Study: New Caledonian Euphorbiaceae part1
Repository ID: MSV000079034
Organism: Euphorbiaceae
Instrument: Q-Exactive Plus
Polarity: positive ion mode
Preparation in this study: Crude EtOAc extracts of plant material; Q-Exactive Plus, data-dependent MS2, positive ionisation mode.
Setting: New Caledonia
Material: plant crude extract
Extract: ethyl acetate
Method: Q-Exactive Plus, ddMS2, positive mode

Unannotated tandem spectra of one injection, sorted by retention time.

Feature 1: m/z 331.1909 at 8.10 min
**> 30 %** 107.0859, 105.0702, 285.1850, 95.0860, 119.0856, 121.0649, 93.0704, 121.1014, 81.0704, 133.1014, 267.1747, 287.1642, 95.0495, 147.1170

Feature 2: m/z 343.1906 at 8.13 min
**> 30 %** 201.1273, 173.1325, 139.0752, 95.0131, 79.0547
**10–30 %** 95.0860, 81.0703, 107.0495, 343.1891, 183.1168, 105.0701, 233.1532, 131.0854, 69.0704

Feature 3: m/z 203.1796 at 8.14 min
**> 30 %** 203.1793, 147.1167, 95.0858, 133.1011, 105.0701, 109.1013, 119.0856, 81.0703, 161.1323
**10–30 %** 121.1012, 107.0857, 69.0704, 93.0702
**≤ 10 %** 175.1481

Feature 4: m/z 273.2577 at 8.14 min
**> 30 %** 163.1480, 149.1323, 95.0859, 109.1014, 121.1012, 135.1166, 107.0857, 273.2576, 69.0704, 81.0702, 123.1169, 137.1323
**10–30 %** 217.1952, 191.1793

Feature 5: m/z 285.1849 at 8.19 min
**> 30 %** 105.0702
**10–30 %** 119.0856, 267.1758, 95.0495, 285.1850, 95.0858, 121.1014, 233.8999, 107.0858, 145.1013, 239.1794, 183.1167, 133.1011, 267.2071

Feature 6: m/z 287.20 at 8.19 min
**> 30 %** 95.0859, 121.1013, 93.0703, 107.0858, 229.1949, 81.0703, 105.0701, 135.1169, 269.2263, 109.1015, 133.1013, 139.0753, 149.1325, 145.1010

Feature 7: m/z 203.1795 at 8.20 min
**> 30 %** 203.1793, 147.1167, 105.0701, 133.1012, 95.0859, 119.0856, 109.1014, 81.0703
**10–30 %** 161.1324, 107.0858, 121.1012, 69.0704, 93.0703, 123.1169

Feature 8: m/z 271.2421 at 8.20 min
**> 30 %** 271.2417, 95.0858, 215.1793, 81.0703, 109.1013, 149.1324
**10–30 %** 201.1636, 161.1323, 135.1167, 107.0856, 105.0701, 175.1479, 159.1168, 145.1011

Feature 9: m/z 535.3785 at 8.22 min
**> 30 %** 133.1013, 109.1016, 145.1014, 119.0860, 95.0860, 105.0702, 177.1642, 121.1015, 81.0705, 159.1171, 107.0859, 91.0547, 201.1641, 535.3820

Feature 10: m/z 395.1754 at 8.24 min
**> 30 %** 98.0967, 311.1167
**10–30 %** 182.1537
**≤ 10 %** 312.1193, 81.0702, 57.0705, 99.0999, 69.0704, 95.0858, 145.1009, 109.1011, 159.1170, 395.1735

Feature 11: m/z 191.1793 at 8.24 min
**> 30 %** 191.1791, 135.1167, 121.1011, 95.0858, 109.1013, 149.1322, 107.0857
**10–30 %** 149.0820, 69.0704, 93.0702, 83.0859, 81.0703, 97.1015
**≤ 10 %** 123.1169

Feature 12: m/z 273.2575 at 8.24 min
**> 30 %** 163.1479, 149.1322, 95.0857, 109.1013, 121.1012, 273.2572, 81.0703, 135.1167, 107.0857, 69.0704, 123.1169, 191.1788, 137.1323, 177.1635

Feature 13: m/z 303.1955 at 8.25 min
**> 30 %** 121.1012, 189.1637, 95.0859, 119.0857, 109.1013, 81.0703, 63.9445, 107.0857, 133.1013, 93.0701, 105.0701, 145.1012, 137.0596, 147.1165

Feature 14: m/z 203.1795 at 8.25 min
**> 30 %** 203.1794, 147.1168, 95.0859, 105.0702, 133.1012, 119.0857, 109.1015, 81.0704
**10–30 %** 161.1326, 107.0858, 121.1014, 69.0705, 93.0703, 175.1481

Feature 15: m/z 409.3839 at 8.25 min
**> 30 %** 95.0859, 109.1015, 81.0704, 137.1325, 149.1325, 123.1169, 121.1012, 107.0859
**10–30 %** 135.1169, 69.0705, 163.1482, 111.1170, 133.1013, 83.0859

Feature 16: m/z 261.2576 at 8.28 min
**> 30 %** 163.1479
**10–30 %** 149.1323, 109.1013, 95.0858, 107.0857
**≤ 10 %** 164.1513, 261.2574, 57.0705, 121.1012, 69.0704, 135.1167, 123.1168, 81.0703, 191.1791

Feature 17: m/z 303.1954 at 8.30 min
**> 30 %** 121.1011, 189.1633, 95.0859, 81.0703, 119.0856, 93.0703, 107.0856, 109.1014, 133.1009, 105.0701, 147.1165, 149.1323, 137.0595, 135.1164

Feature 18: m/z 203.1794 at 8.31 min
**> 30 %** 203.1793, 147.1167, 95.0858, 133.1011, 105.0701, 119.0856, 81.0703, 109.1013
**10–30 %** 161.1323, 121.1012, 107.0857, 69.0704, 93.0702, 161.0822

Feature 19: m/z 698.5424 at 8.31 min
**> 30 %** 311.2942
**10–30 %** 89.0601, 312.2974
**≤ 10 %** 133.0858, 63.9482

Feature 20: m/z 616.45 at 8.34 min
**> 30 %** 616.4474
**≤ 10 %** 331.1732, 95.0858, 81.0704, 109.1015, 89.0602, 135.1173, 133.1013, 121.1016, 107.0861, 93.0705, 105.0702

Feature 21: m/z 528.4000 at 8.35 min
**> 30 %** 528.3953
**≤ 10 %** 243.1199, 89.0600, 95.0860

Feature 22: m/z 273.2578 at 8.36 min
**> 30 %** 163.1482, 149.1325
**10–30 %** 109.1015, 95.0859, 69.0705, 121.1014, 107.0859, 81.0704, 191.1793, 135.1170, 273.2580, 123.1171, 203.1797, 177.1639

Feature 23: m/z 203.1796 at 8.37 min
**> 30 %** 203.1793, 147.1168, 95.0859, 133.1012, 105.0702, 119.0857, 109.1014, 81.0703
**10–30 %** 107.0858, 161.1324, 121.1013, 161.0822, 69.0704, 93.0702

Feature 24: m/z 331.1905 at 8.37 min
**> 30 %** 105.0702, 107.0858, 95.0859, 93.0702, 121.1014, 119.0857, 145.1012, 81.0704, 133.1013
**10–30 %** 147.1168, 109.1013, 79.0547, 135.0806, 285.1845

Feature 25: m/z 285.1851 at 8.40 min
**> 30 %** 105.0702
**10–30 %** 267.1743, 285.1848, 119.0858, 239.1797
**≤ 10 %** 183.1171, 135.0806, 95.0860, 107.0858, 163.1118, 145.1012, 133.1013, 81.0704, 203.1431

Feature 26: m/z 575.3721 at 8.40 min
**> 30 %** 371.1828
**10–30 %** 327.1930, 372.1867, 355.1879, 159.0802, 259.1667
**≤ 10 %** 311.1965, 121.1013, 95.0858, 81.0704, 109.1015, 356.1909, 309.1826, 145.1018

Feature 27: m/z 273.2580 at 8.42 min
**> 30 %** 163.1482, 149.1326
**10–30 %** 95.0860, 109.1015, 69.0705, 107.0860, 81.0704, 121.1015, 273.2577, 135.1169, 123.1170, 191.1793, 217.1953, 177.1637

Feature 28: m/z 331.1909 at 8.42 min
**> 30 %** 107.0858, 105.0701, 119.0856, 93.0702, 121.1012, 95.0859, 133.1013, 145.1011, 135.0804, 147.1168, 81.0703, 109.1014, 189.1635
**10–30 %** 79.0547

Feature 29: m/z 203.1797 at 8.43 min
**> 30 %** 203.1794, 147.1167, 95.0859, 105.0701, 133.1012, 119.0857, 109.1014, 81.0703
**10–30 %** 161.1324, 107.0858, 121.1012, 161.0821, 69.0705, 123.1170

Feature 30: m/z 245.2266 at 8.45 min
**> 30 %** 245.2266, 189.1637, 175.1483
**10–30 %** 109.1015, 123.1170, 95.0860, 161.1326, 149.1326, 121.1014, 163.1480, 135.1168, 147.1169, 119.0857, 107.0858

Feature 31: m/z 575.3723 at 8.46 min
**> 30 %** 371.1825
**10–30 %** 327.1924, 159.0801, 372.1867
**≤ 10 %** 259.1665, 309.1817, 121.1011, 328.1961, 109.1013, 145.1007, 95.0858, 149.1322, 187.1478, 355.1877

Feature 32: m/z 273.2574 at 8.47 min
**> 30 %** 163.1481, 149.1324
**10–30 %** 69.0704, 95.0859, 109.1014, 121.1014, 107.0859, 81.0704, 123.1171, 273.2577, 135.1171, 191.1796, 177.1636, 93.0702

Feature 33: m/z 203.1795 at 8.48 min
**> 30 %** 203.1794, 147.1167, 105.0701, 95.0859, 133.1011, 119.0857, 109.1014, 81.0703, 161.1325
**10–30 %** 107.0858, 121.1013, 161.0823, 69.0704, 123.1168

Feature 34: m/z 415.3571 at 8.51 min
**> 30 %** 81.0704, 95.0858, 415.3570, 397.3459, 109.1013, 175.1122, 69.0704, 83.0859, 97.1016, 71.0862, 57.0707, 135.1170, 159.1168, 121.1011

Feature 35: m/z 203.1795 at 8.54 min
**> 30 %** 203.1794, 147.1168, 133.1012, 95.0859, 119.0856, 105.0702, 109.1014, 161.1325
**10–30 %** 81.0704, 161.0822, 121.1013, 107.0857, 93.0703, 69.0705

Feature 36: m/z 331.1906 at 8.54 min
**> 30 %** 107.0857, 105.0702, 135.0804, 95.0859, 285.1850, 147.1169, 119.0856, 93.0704, 121.1013, 163.1110, 81.0339, 267.1744, 145.1012, 81.0703

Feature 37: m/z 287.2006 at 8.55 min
**> 30 %** 121.1013, 95.0858, 107.0858, 93.0702, 139.0752, 135.1168, 109.1013, 153.0908, 205.1222, 81.0703, 229.1954, 149.1324, 105.0701, 119.0856

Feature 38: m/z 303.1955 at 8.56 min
**> 30 %** 121.1013, 189.1636, 119.0857, 107.0858, 81.0704, 95.0859, 109.1014, 133.1011, 93.0702, 137.0596, 105.0701, 149.1323, 147.1169, 155.0701

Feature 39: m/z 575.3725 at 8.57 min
**> 30 %** 371.1836
**10–30 %** 327.1933, 372.1862
**≤ 10 %** 285.1831, 95.0861, 121.1016, 191.1800

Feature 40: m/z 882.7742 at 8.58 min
**> 30 %** 864.7604, 882.7729, 865.7635
**10–30 %** 620.5416
**≤ 10 %** 660.5742, 245.2274, 846.7426, 621.5425, 81.0706, 101.0714, 95.0860, 109.1016

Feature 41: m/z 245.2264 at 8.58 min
**> 30 %** 245.2264, 189.1637, 175.1481
**10–30 %** 109.1015, 123.1170, 95.0859, 149.1325, 161.1324, 163.1482, 121.1013, 135.1168, 147.1170, 119.0856, 107.0858

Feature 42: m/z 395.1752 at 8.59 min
**> 30 %** 98.0967, 311.1169
**10–30 %** 182.1538
**≤ 10 %** 312.1203, 99.1000, 57.0705, 89.0602, 96.0812, 69.0705, 81.0703, 395.1741, 95.0860, 109.1014, 183.1577

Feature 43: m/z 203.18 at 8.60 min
**> 30 %** 203.1793, 147.1166, 95.0858, 133.1010, 105.0700, 119.0855, 161.0820, 109.1013
**10–30 %** 81.0703, 161.1324, 107.0857, 121.1012, 69.0704, 123.1169

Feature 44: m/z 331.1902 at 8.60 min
**> 30 %** 105.0701, 107.0857, 95.0858, 119.0855, 121.1013, 93.0702, 145.1009, 147.1166, 133.1010, 109.1012, 189.1636, 81.0703
**10–30 %** 131.0856, 135.1169

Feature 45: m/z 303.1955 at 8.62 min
**> 30 %** 121.1015, 189.1635, 119.0857, 81.0704, 107.0857, 95.0858, 133.1011, 109.1015, 105.0705, 149.1325, 93.0704, 147.1167, 137.0600
**10–30 %** 135.1169

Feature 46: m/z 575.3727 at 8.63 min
**> 30 %** 371.1830, 285.1823
**10–30 %** 372.1856, 313.1765
**≤ 10 %** 327.1921, 355.1911, 109.1017, 269.1878, 95.0861

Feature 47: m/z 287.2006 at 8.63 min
**> 30 %** 121.1013, 95.0859, 107.0858, 93.0703, 139.0754, 153.0910, 135.1169, 109.1014, 81.0704, 229.1951, 149.1326, 119.0857, 205.1225
**10–30 %** 105.0701

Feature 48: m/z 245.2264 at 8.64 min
**> 30 %** 245.2262, 189.1635, 175.1480
**10–30 %** 109.1015, 123.1169, 95.0859, 149.1324, 161.1321, 163.1479, 121.1011, 135.1169, 107.0857, 133.1010, 119.0857

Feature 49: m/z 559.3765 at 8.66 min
**> 30 %** 355.1882, 311.1982
**10–30 %** 356.1912, 559.3710
**≤ 10 %** 312.2007, 95.0859, 81.0704

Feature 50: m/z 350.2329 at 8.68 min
**> 30 %** 287.2008, 205.1228, 121.1015, 139.0754, 191.1065, 95.0860, 217.1227, 109.1014, 153.0910
**10–30 %** 107.0858, 135.1171, 231.1385, 149.1329, 81.0705

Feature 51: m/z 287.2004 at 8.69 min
**> 30 %** 121.1014, 107.0858, 95.0859, 93.0703, 139.0753, 135.1169, 153.0909, 109.1014, 81.0704, 229.1951, 205.1224, 149.1327, 217.1225
**10–30 %** 119.0858

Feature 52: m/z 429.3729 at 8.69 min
**> 30 %** 165.0911, 81.0703, 95.0859, 311.2948, 71.0861
**10–30 %** 429.3729, 57.0706, 109.1015, 175.1117, 69.0705, 411.3620, 163.1119, 83.0861, 159.1164

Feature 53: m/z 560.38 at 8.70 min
**> 30 %** 355.1882, 356.1917, 311.1982
**≤ 10 %** 312.2021, 95.0859, 357.1954, 107.0858, 341.2092, 560.3856, 109.1014, 81.0704

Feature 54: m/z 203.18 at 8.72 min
**> 30 %** 203.1796, 147.1170, 105.0703, 133.1013, 95.0861, 119.0858, 81.0705, 161.0824, 109.1016
**10–30 %** 161.1327, 107.0859, 121.1014, 69.0706, 93.0702

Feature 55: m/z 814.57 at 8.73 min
**> 30 %** 535.2695, 536.2730
**10–30 %** 534.2623
**≤ 10 %** 507.2772, 461.2328, 462.2367, 537.2759, 447.2177, 508.2783, 63.9447, 81.0703, 435.2532, 95.0861

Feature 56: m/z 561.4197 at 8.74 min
**> 30 %** 177.0547, 145.0285
**10–30 %** 356.1909
**≤ 10 %** 355.1880, 178.0582, 312.2005, 311.1975, 357.1965, 341.2103, 95.0860

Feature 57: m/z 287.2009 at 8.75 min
**> 30 %** 121.1014, 107.0859, 93.0703, 139.0754, 95.0859, 135.1169, 109.1015, 153.0910, 81.0704, 205.1223
**10–30 %** 149.1326, 145.1012, 119.0858, 229.1952

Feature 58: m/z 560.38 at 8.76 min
**> 30 %** 355.1879, 311.1978, 356.1912
**10–30 %** 312.2016, 177.0545
**≤ 10 %** 145.0286, 357.1937, 95.0859, 81.0705, 560.3826

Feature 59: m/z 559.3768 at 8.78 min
**> 30 %** 355.1883, 311.1982
**10–30 %** 356.1915
**≤ 10 %** 312.2020, 95.0859, 81.0705, 109.1016, 121.1016, 107.0861, 135.1166

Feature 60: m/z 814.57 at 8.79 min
**> 30 %** 535.2692, 536.2728
**10–30 %** 534.2619
**≤ 10 %** 461.2327, 507.2771, 537.2764, 462.2369, 447.2159, 508.2793, 435.2524, 448.2179

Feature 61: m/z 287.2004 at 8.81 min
**> 30 %** 121.1012, 107.0859, 95.0858, 93.0702, 229.1952, 135.1167, 139.0750, 81.0703, 109.1013, 153.0906, 105.0702, 269.2263, 133.1013, 119.0856

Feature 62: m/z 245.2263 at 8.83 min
**> 30 %** 245.2261, 175.1480, 189.1636
**10–30 %** 109.1014, 123.1168, 95.0858, 149.1323, 163.1479, 161.1323, 121.1012, 135.1167, 119.0856, 107.0857, 69.0704

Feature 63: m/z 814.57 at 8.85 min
**> 30 %** 535.2695, 536.2729
**10–30 %** 534.2622
**≤ 10 %** 461.2327, 507.2774, 462.2371, 537.2770, 447.2172, 508.2773, 435.2517, 81.0701

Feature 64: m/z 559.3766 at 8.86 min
**> 30 %** 355.1880, 311.1979
**10–30 %** 356.1925
**≤ 10 %** 312.2007, 559.3776, 95.0859, 81.0704, 109.1014, 121.1014, 149.1332

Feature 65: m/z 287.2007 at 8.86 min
**> 30 %** 121.1014, 93.0703, 107.0858, 139.0753, 95.0859, 153.0910, 109.1014, 135.1169, 205.1222, 81.0704
**10–30 %** 217.1223, 149.1325, 287.2006, 119.0858

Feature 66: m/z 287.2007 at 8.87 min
**> 30 %** 121.1014, 93.0703, 107.0858, 95.0859, 139.0754, 153.0910, 109.1015, 135.1169, 81.0704, 205.1224
**10–30 %** 119.0857, 149.1325, 217.1223, 122.1046

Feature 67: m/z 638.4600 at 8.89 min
**> 30 %** 101.0714, 59.0611
**10–30 %** 60.0451
**≤ 10 %** 102.0747, 311.2947, 121.1013, 81.0705, 101.1079, 95.0859

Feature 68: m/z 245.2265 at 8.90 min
**> 30 %** 245.2263, 189.1638, 175.1481
**10–30 %** 109.1014, 123.1170, 161.1326, 163.1480, 95.0859, 149.1325, 121.1014, 135.1168, 107.0858, 133.1011, 147.1168

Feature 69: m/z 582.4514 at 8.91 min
**> 30 %** 121.1013, 205.1949
**10–30 %** 149.1326, 81.0703, 109.1012, 95.0860, 287.2011, 135.1169
**≤ 10 %** 123.1168, 93.0704, 107.0860, 205.1224, 122.1045, 139.0751

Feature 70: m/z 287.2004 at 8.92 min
**> 30 %** 121.1013, 107.0858, 93.0703, 139.0754, 95.0859, 135.1168, 153.0910, 109.1015, 81.0703
**10–30 %** 205.1220, 119.0857, 149.1326, 231.1378, 105.0700

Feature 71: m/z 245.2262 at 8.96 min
**> 30 %** 245.2263, 175.1480, 189.1636
**10–30 %** 109.1014, 123.1168, 135.1170, 149.1323, 95.0858, 163.1484, 133.1009, 161.1328, 81.0703, 121.1014, 119.0858

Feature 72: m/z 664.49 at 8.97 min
**> 30 %** 177.0545, 145.0284
**10–30 %** 178.0578
**≤ 10 %** 227.2001, 146.0319, 81.0703, 117.0333

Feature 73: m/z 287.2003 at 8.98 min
**> 30 %** 121.1012, 93.0702, 107.0858, 139.0754, 95.0858, 109.1012, 153.0909, 81.0703, 135.1169, 64.0794, 229.1945, 119.0856, 269.2251
**10–30 %** 205.1224

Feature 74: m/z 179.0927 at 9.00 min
**> 30 %** 137.0820
**10–30 %** 95.0607, 56.0137, 179.0927
**≤ 10 %** 97.0400, 136.0866, 120.0555, 110.0718, 105.0700, 138.1023, 138.0854, 68.0499, 161.0820, 97.0761

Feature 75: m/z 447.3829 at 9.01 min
**> 30 %** 165.0908, 149.0231
**10–30 %** 64.0885
**≤ 10 %** 57.0705, 166.0944, 71.0861, 85.1015, 64.0848, 69.0704, 83.0860

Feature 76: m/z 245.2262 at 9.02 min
**> 30 %** 245.2262, 189.1636, 175.1481
**10–30 %** 109.1013, 123.1169, 161.1325, 163.1479, 149.1325, 95.0859, 121.1012, 135.1168, 107.0858, 119.0857
**≤ 10 %** 81.0704

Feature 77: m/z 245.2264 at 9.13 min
**> 30 %** 245.2264, 189.1638, 175.1481
**10–30 %** 163.1480, 123.1172, 109.1015, 95.0860, 149.1322, 121.1011, 161.1322, 119.0856, 135.1166, 107.0856, 81.0702

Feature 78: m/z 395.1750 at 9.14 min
**> 30 %** 98.0967, 311.1169
**10–30 %** 182.1538
**≤ 10 %** 63.9750, 312.1213, 81.0703, 57.0705, 95.0859, 159.1170, 395.1743, 89.0602, 145.1011, 147.1170, 99.1002

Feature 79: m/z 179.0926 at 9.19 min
**> 30 %** 137.0821
**10–30 %** 95.0607, 56.0138, 179.0927, 97.0399
**≤ 10 %** 136.0875, 138.1025, 110.0712, 68.0500, 161.1323, 162.1022, 105.0699, 161.0817, 120.0556

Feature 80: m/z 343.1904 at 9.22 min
**> 30 %** 201.1273, 173.1322, 139.0754, 95.0130, 79.0546, 95.0858, 81.0703
**10–30 %** 233.1534, 107.0489, 65.9564, 131.0857
**≤ 10 %** 343.1882, 183.1171, 102.0919

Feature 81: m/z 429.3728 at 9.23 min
**> 30 %** 165.0909
**10–30 %** 57.0706, 163.1115, 205.1222, 191.1060, 71.0861, 177.0909, 164.0831, 149.0959
**≤ 10 %** 85.1015, 166.0942, 95.0859, 311.2953, 81.0703

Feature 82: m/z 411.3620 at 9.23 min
**> 30 %** 411.3619, 81.0704
**10–30 %** 95.0859, 107.0495, 157.1014
**≤ 10 %** 107.0860, 69.0703, 109.1012, 57.0706, 64.0852, 71.0861, 85.1016, 135.1168, 163.1479

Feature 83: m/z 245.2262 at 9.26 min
**> 30 %** 245.2262, 189.1636, 175.1483, 109.1015
**10–30 %** 161.1323, 163.1481, 95.0860, 123.1168, 149.1324, 135.1168, 121.1013, 119.0855, 133.1012, 83.0861

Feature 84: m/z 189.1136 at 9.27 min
**> 30 %** 148.0868, 107.0606, 189.1131
**10–30 %** 149.0816, 66.0343, 64.0684, 147.0663, 67.0296, 147.0789
**≤ 10 %** 119.0856, 150.0898, 122.0714, 80.0499, 106.0526

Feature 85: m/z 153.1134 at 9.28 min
**> 30 %** 153.1133, 112.0873, 136.0868, 111.0917
**10–30 %** 95.0608, 110.0717, 70.0657, 111.0801, 85.0765, 109.0764
**≤ 10 %** 59.0609, 71.0608, 97.0761, 68.0500

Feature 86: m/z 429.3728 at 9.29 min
**> 30 %** 165.0909
**10–30 %** 64.0825, 57.0706, 164.0832, 163.1118, 71.0861, 191.1068
**≤ 10 %** 205.1220, 177.0907, 149.0963, 311.2953, 85.1016, 166.0948, 81.0704

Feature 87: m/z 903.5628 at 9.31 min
**> 30 %** 538.2570, 537.2498, 503.2441, 565.2452, 521.2552
**10–30 %** 547.2345, 566.2474, 504.2492, 539.2612, 607.2584, 493.2632, 465.2273, 581.2757, 466.2350

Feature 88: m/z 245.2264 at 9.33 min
**> 30 %** 245.2265, 175.1480, 189.1633
**10–30 %** 109.1012, 149.1323, 95.0857, 123.1167, 135.1170, 161.1321, 163.1481, 121.1012, 147.1166, 81.0702, 119.0854

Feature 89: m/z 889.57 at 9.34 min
**> 30 %** 532.2424, 531.2391, 560.2369, 516.2487, 533.2465
**10–30 %** 504.2480, 592.2632, 550.2531, 559.2344, 486.2393, 549.2492, 503.2431, 515.2437, 591.2584

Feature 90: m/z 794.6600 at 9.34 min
**> 30 %** 794.6568
**≤ 10 %** 95.0859, 81.0705, 107.0860, 119.0857, 238.1676, 272.1772, 785.5293, 696.5236, 121.1018, 109.1018, 74.0970, 441.9456, 155.1547

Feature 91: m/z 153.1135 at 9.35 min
**> 30 %** 153.1132, 112.0873, 136.0870, 95.0608, 111.0918
**10–30 %** 110.0716, 70.0658, 71.0610, 111.0793, 68.0500, 109.0760, 85.0763
**≤ 10 %** 59.0610, 137.1074
